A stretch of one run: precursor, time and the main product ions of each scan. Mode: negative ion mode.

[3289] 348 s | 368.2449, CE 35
324.0918 100
224.0762 65
296.0969 60
199.0442 16
177.0908 14
90.0501 14
69.9188 14
245.2854 13

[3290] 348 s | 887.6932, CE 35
887.6920 100
293.2107 85
281.2472 70
311.2216 66
605.4416 36
540.7218 32
392.9404 30
503.5202 30
825.2515 30
728.6274 29
640.7104 29
239.7594 29
304.2633 28
392.3948 27
364.2440 25
409.8753 24
158.9745 23
163.1005 23

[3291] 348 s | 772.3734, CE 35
594.3809 100
462.2840 84
158.9746 73
726.4774 68
100.9329 53
115.9199 27
589.5607 20
696.6990 19
218.1488 19
477.8697 18
261.7436 17
345.9166 16
222.2344 15
203.2207 15
149.9196 12
100.8762 11
92.9767 8
87.9185 8

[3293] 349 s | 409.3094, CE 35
409.3094 100
391.2320 17
265.3051 10
78.1090 9
142.0942 9
80.0991 8

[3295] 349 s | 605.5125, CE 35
309.2785 100
100.9330 98
280.2351 90
559.4630 62
158.9747 59
605.5142 54
295.2266 46
279.2318 46
281.2370 33
115.9203 27
278.2196 25
277.2162 25
323.2586 15
130.8694 13
425.8335 13
331.1141 12
365.9269 12
232.9597 12

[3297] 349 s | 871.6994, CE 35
871.6981 100
295.2268 32
297.2416 23
281.2468 21
311.2209 19
589.4454 18
625.3328 15
313.3818 13
762.6160 12
172.9574 12
494.9924 12
609.6609 12
207.1530 12
181.8991 11
124.0492 9
162.8137 9
107.1291 8
143.0549 8

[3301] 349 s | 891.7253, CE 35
891.7245 100
297.2418 59
281.2474 57
279.2313 46
311.2215 39
687.4143 35
321.2292 32
579.4956 31
550.7536 29
316.2726 28
791.8796 28
591.4282 28
218.0631 27
331.2848 25
174.0243 22
132.1534 21
134.0186 19
113.8517 16

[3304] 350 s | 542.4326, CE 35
290.7868 100
92.0495 94
165.8964 88
74.1069 81

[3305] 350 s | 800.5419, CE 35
741.5241 100
279.2312 60
673.5275 59
112.9850 59
614.5663 58
544.2413 56
390.6876 54
702.6425 54
206.8545 53
408.7797 53
488.6561 52
353.8870 50
204.9648 47
125.8786 39
133.9920 38
128.9677 33

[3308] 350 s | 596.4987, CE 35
173.4103 100
147.3070 77
147.3177 74
173.4008 62
147.3260 32
147.3362 26
147.2710 23
147.2893 23
147.2976 23
81.2411 22
191.3631 22
130.5364 21
247.3933 21
78.1219 20
514.0695 20
213.6312 20
303.8195 20
82.4009 20

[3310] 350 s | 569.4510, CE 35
391.2326 100
523.3301 44
405.4904 9
85.1143 8
407.8596 8
428.9257 7
359.1084 7
523.4500 7
460.3948 7
355.9717 7

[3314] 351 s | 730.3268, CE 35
462.2878 100
552.3387 95
684.4366 95
594.3861 70
158.9758 41
100.9337 36
375.2393 15
672.4362 14
115.9208 14
216.1147 12
232.8428 11

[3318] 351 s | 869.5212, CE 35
112.9851 100
673.5232 68
779.8657 62
621.8093 50
266.0851 49
382.4423 47
667.3871 47
178.8912 45
234.0882 43
175.9761 43
256.0627 43
175.1876 42
146.1752 37
127.1356 36
125.9476 35

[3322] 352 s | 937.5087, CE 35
749.7591 100
112.9848 98
571.5406 96
329.3359 95
211.9025 82
145.0906 72
138.8548 67
124.8862 64

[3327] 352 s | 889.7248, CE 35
279.2314 100
277.2159 39
557.4553 36
295.2268 11
603.6138 8
647.3863 8
303.7507 8
824.1310 7
281.2476 7
406.3429 7
134.8576 6
163.0515 5
124.8731 5
129.0220 5
110.9192 5
106.9503 4

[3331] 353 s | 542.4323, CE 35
355.7137 100
368.8743 92
272.0218 71
358.0410 68

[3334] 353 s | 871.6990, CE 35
871.6989 100
281.2469 45
295.2263 44
589.4435 22
293.2107 16
340.1042 15
297.2419 14
481.3476 14
279.2325 13
557.3275 13
277.2154 13
686.3392 12
468.1122 12
552.2984 11
259.8568 11
126.9286 8
115.9286 7

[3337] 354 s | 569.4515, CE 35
391.2324 100
523.3294 57
451.9492 7
475.4358 7
484.5542 7
249.8486 7
461.9532 6
525.6324 6

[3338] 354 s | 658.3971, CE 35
482.2964 100
614.3939 89
481.2977 38
480.2958 34
377.2392 14
634.4982 14
464.2839 13
365.1316 13
525.8183 12
520.8820 12
536.5658 11
174.0310 11
220.9025 11
168.9999 11
200.8356 10
356.0659 10

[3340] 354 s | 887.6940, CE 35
281.2472 100
887.6979 93
605.4387 83
311.2212 73
293.2096 62
420.7309 40
514.8510 35
853.0081 35
211.0080 33
159.9901 28
111.8975 27
116.9240 24
113.9185 23
101.0570 19
108.9857 18

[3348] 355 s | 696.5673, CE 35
173.4071 100
506.4342 7
85.5273 7
168.7747 6
169.5875 6
153.8717 6
134.5847 6
111.2246 6
281.4877 6
138.4360 6
178.2578 6
80.7051 5
167.9735 5

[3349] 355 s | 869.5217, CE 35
112.9849 100
673.5247 40
645.9363 38
446.0067 33
302.1665 32
541.9164 32
170.0149 30
213.8569 28
210.1171 28
114.8447 17

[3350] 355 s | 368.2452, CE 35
324.0916 100
224.0759 64
296.0970 49
199.0444 25
268.0656 22
250.9478 12
142.9760 11
85.9785 11
297.1107 11
350.3947 11
243.1110 11
121.8675 10
164.0916 10

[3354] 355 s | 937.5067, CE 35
112.9851 100
544.9590 67
694.1163 61
513.4630 57
354.7204 53
200.0566 49
96.9309 33
96.9932 29

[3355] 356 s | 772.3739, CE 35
594.3804 100
726.4785 56
462.2840 55
158.9746 54
100.9329 47
115.9201 14
720.5347 14
505.7251 12
111.8864 9
155.9121 9
122.1512 8
100.9359 6
95.1132 6

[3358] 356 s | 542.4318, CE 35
413.2055 100
341.9370 99
308.3284 98
501.8553 94
461.0576 94
394.1065 87
104.8747 81

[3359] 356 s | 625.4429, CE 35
625.4427 100
279.2318 95
579.4990 49
447.1572 41
277.2152 39
100.9331 38
315.0611 33
283.2631 29
579.2538 25
281.2472 24
236.1043 23
559.6334 22
369.3963 21
555.0803 20
158.9746 20
329.6765 20
131.9416 20
517.8969 19

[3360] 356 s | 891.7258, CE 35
891.7250 100
281.2461 39
609.4698 36
297.2418 26
311.2206 26
279.2316 22
575.1901 19
631.9282 18
816.0262 17
735.0506 16
306.7108 16
251.8238 15
273.9152 15
258.8478 14
168.8406 13
170.2069 13
147.8159 12
154.8372 12

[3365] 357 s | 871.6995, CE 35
871.6987 100
295.2260 32
281.2466 29
589.4443 21
311.2206 18
293.2096 11
297.2415 11
591.4579 10
457.9626 10
832.3137 10
821.0552 9
181.8968 9
442.1509 9
350.0039 9
327.0311 8
279.2318 8
195.1376 8
178.1681 8

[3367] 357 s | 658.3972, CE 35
482.2976 100
614.3938 94
481.2978 67
480.2968 37
202.9128 19
340.6911 15
588.0596 15
137.9215 14
268.9174 14
96.0671 13

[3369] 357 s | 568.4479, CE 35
391.2326 100
523.3297 49
394.2057 8
394.1761 8
340.9843 7
374.2138 7
108.0744 6

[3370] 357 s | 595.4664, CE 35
253.2159 100
281.2471 70
171.1019 68
349.8095 58
318.2503 48
183.1442 48
138.8595 45
120.0760 45

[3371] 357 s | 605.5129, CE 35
279.2316 100
309.2785 80
559.4698 66
100.9330 51
605.5115 44
295.2263 43
158.9745 35
323.2573 26
297.2401 19
280.2345 18
115.9201 15
278.2194 12
277.2159 11
281.2489 11
282.2505 8

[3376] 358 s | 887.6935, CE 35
293.2107 100
281.2470 94
617.5280 67
887.6844 63
799.9697 57
552.7577 55
867.8437 54
311.2218 54
293.0506 51
183.1388 49
325.1395 48
411.6632 47
165.1254 46
168.8580 45
246.9581 45
100.9334 31
95.0104 29
98.9998 25

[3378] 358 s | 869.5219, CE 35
112.9848 100
628.9984 84
374.9062 72
362.9494 66
348.7029 62
128.9824 56
136.0048 51
114.9416 49
117.1470 49

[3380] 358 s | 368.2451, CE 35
324.0915 100
224.0761 55
296.0965 50
199.0448 27
268.0659 20
156.9977 19
183.0489 16
181.0337 13
101.0369 12
149.1944 12
231.2073 12
63.9026 12
351.9075 12

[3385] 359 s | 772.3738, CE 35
594.3813 100
462.2847 69
158.9745 65
726.4763 56
100.9331 46
115.9202 27
289.8060 19
311.1698 19
326.9756 17
266.8696 16
552.6730 15
147.9284 13
147.9351 13
95.1016 8

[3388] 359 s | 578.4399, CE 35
532.4716 100
281.2474 63
432.3460 22
379.8006 21
75.9686 20
235.2056 20
84.9557 20
89.0347 19
106.9124 18
84.0213 18

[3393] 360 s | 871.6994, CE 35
871.6990 100
281.2473 35
589.4428 30
295.2270 29
311.2215 20
811.6274 19
575.4648 13
297.2426 13
218.8260 11
152.9256 9
132.1659 8
133.9090 7
120.9603 7
115.9667 7
104.1210 6
99.1243 6

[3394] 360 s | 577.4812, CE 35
532.4725 100
281.2470 72
282.2522 35
114.0377 24
445.1653 23
77.9434 22
274.3332 22
89.1140 21
101.0636 20
229.1119 20
238.2722 19
79.0235 17

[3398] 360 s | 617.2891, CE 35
481.2975 100
571.3473 68
480.2960 21
376.2414 12
331.3075 11
316.1667 9
346.0936 9
205.2285 9
109.1397 8
274.9363 8
98.9884 8

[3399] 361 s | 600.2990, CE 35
554.3668 100
508.3279 70
502.5443 54
305.2780 50
267.8831 46
85.1188 46
524.7529 41

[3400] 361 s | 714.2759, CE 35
100.9336 100
158.9756 94
115.9206 36
255.8133 21
102.0610 19
299.8156 19
191.8472 18

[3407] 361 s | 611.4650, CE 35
611.4658 100
565.3757 20
243.1228 17
225.1114 13
342.0221 10
180.0375 10
102.0527 9
163.8025 9
365.0857 8
206.2372 8
86.0997 8

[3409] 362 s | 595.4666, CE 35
253.2162 100
466.0872 57
370.4106 56
171.1011 51
414.4996 51
165.1586 48
354.3018 46
274.0222 46
268.2440 44
233.1166 43
297.3699 43

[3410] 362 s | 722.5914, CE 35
658.5809 100
676.5865 55
284.2563 27
193.9785 27
386.0485 27
259.8484 25
268.0606 25
536.5933 24
288.2424 24
114.8731 24
251.8236 23

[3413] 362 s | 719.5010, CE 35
158.9758 100
100.9337 79
115.9206 36
673.3610 24
319.8781 24
558.2343 23
330.1767 22
387.2205 22
92.1050 21
164.9180 21
701.8420 21
278.9712 19
343.0742 19
244.2508 19
182.8354 18

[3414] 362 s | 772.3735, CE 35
594.3808 100
726.4776 78
462.2848 72
158.9745 47
100.9329 39
115.9200 29
739.9661 13
751.4898 12
627.5843 11
426.4167 11
245.8723 11
182.0084 10
144.0913 10
192.8694 10
102.0677 7
103.9791 7

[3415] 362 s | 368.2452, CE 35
324.0916 100
296.0970 57
224.0762 52
268.0649 25
273.9393 12
289.9297 12
79.9797 11

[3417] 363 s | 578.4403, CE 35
532.4714 100
281.2477 27
259.0619 25
464.3698 25
419.3540 24
230.9701 21
110.9081 20

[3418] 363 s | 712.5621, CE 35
158.9756 100
115.9207 67
100.9336 55
678.4324 41
112.9852 41
295.2281 41
532.7233 38
121.0018 34
253.2176 33
645.9406 32
383.7292 32
111.0176 32
89.9252 31
322.8476 29

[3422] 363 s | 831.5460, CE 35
112.9848 100
331.1169 53
703.5397 52
300.8973 43
173.9024 42
321.7856 40
263.7146 39
288.9036 38
270.1858 37
152.0727 34
163.0481 34
105.9561 26
98.0964 24

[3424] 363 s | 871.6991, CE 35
871.6985 100
281.2473 30
295.2259 26
589.4473 26
311.2205 25
570.0006 14
591.4589 13
575.4684 13
374.2110 12
325.1094 12
292.0958 11
523.5417 11
472.1398 11
180.0331 9
224.1654 9
141.9879 8
99.8825 6
93.8658 6

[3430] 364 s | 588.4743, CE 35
112.9852 100
588.4735 97
553.4831 69
355.8921 61
244.8341 60
76.1046 54

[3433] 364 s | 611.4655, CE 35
611.4661 100
300.9075 19
391.2312 19
88.9288 17
225.1121 17
286.7066 16
565.3772 15
117.8618 14
134.9537 14
188.7734 14
142.0898 13
215.1609 12

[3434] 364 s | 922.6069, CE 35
876.6011 100
732.1605 10
853.2030 9
303.1353 9
535.3325 8
485.8721 8
506.1950 8
343.0428 8
465.0269 7
321.8529 7
357.7090 7
175.9189 6
357.7370 6
132.9705 5
115.0975 4
115.8791 4

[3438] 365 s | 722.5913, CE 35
658.5798 100
265.1147 30
352.2094 30
657.1929 29
278.7515 26

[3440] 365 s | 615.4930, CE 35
492.9626 100
121.1147 82
357.9857 72
118.1063 69

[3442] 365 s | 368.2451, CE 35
324.0916 100
224.0762 58
296.0970 56
199.0447 32
183.0500 20
268.0653 13
169.0872 13
61.0695 11

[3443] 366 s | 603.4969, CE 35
281.2471 100
279.2317 69
277.2159 41
557.4572 35
603.4981 32
275.2006 25
339.2528 20
321.2402 19
133.9455 17
254.2190 16
540.2194 16
278.2261 15
82.0700 15
164.0716 15
75.0875 15
113.0558 14
525.4006 14
466.5169 14

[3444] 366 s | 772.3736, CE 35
594.3807 100
462.2848 76
158.9745 60
726.4783 60
100.9329 50
115.9200 29
456.2862 14
718.7858 14
600.7943 13
493.1400 13
179.8312 11
168.1535 11
132.0342 11
153.8856 11
174.1552 11
140.1855 10
167.8428 10
110.0795 9

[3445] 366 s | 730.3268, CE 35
684.4360 100
462.2881 89
552.3385 71
594.3862 51
158.9757 29
100.9337 26
375.2398 15
115.9206 13
447.2774 12
489.3268 11
251.1152 9
577.4960 9
237.7834 8
208.9356 8

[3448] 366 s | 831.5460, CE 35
112.9851 100
829.8467 54
747.3480 47
415.2191 42
321.8875 39
457.1280 38
242.2263 38
115.0018 34
187.1996 33
124.0917 26

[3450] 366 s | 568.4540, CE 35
434.3033 100
266.7854 92
284.1189 90
161.1058 88
84.0471 84
140.9368 78

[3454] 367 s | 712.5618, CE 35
158.9758 100
100.9337 97
115.9208 29
564.5404 28
251.8769 26
119.0663 26
448.4477 25
670.8532 25
104.9555 23
655.1615 23

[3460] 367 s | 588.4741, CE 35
112.9850 100
248.9589 83
588.4743 81
464.1895 63
188.7889 62
559.8751 59
213.0985 55
439.9756 53
300.8150 52
480.2580 51

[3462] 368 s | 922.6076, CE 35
876.6011 100
534.4872 9
552.4966 8
638.7194 7
873.7911 6
597.9962 6
497.4016 6
380.2989 6
188.1048 5
311.3713 5
324.3604 5
139.8673 4
141.9506 4
107.9080 3

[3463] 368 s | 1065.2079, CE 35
115.9199 100
158.9745 93
1048.1750 50
415.3682 47
252.3140 43
330.3161 41
154.0472 41
128.1331 33
127.8893 27

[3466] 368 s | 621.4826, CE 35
279.2316 100
185.1173 47
171.1019 40
527.1032 37
336.1883 36
227.8986 36
575.4689 35
387.8847 34
487.9209 33
389.9892 33
404.2721 33
129.8568 29
112.0706 29

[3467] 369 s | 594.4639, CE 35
565.9893 100
297.7421 98
127.0924 94
244.1954 84
183.0363 81
234.1613 80

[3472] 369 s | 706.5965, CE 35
660.5966 100
480.7159 15
354.8097 15
354.6878 15
278.8669 14
85.0478 14
325.2652 14
147.8585 14
525.7860 14
246.8629 14
192.1315 13
642.5892 13
567.2133 13
549.1690 13
155.1500 12

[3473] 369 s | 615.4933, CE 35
415.1573 100
129.1398 98
430.4076 96
548.0868 91
299.9684 85
114.1226 83

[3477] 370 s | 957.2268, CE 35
542.3428 100
303.2410 99
949.5752 86
390.8655 85
507.4680 82
484.3072 79
290.8246 71
542.3972 71
124.1295 49
113.8897 46
103.9628 45
103.9923 44
101.9989 43

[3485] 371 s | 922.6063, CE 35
876.6013 100
231.0943 24
494.2896 23
310.1143 22
317.6747 22
422.5062 21
513.8926 20
374.9411 20
265.8737 20
223.0542 18
176.1438 18
170.0533 16
101.9093 11

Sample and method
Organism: Homo sapiens
Instrument: Obitrap ID-X Tribrid
Study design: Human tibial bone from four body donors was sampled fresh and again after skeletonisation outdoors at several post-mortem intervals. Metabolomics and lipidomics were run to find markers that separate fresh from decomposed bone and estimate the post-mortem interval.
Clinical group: deceased body donor
Material: tibial bone
Method: HILIC, negative ESI, metabolomics
Decomposition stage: Skeletonised
Time: 872 days post-mortem
Study: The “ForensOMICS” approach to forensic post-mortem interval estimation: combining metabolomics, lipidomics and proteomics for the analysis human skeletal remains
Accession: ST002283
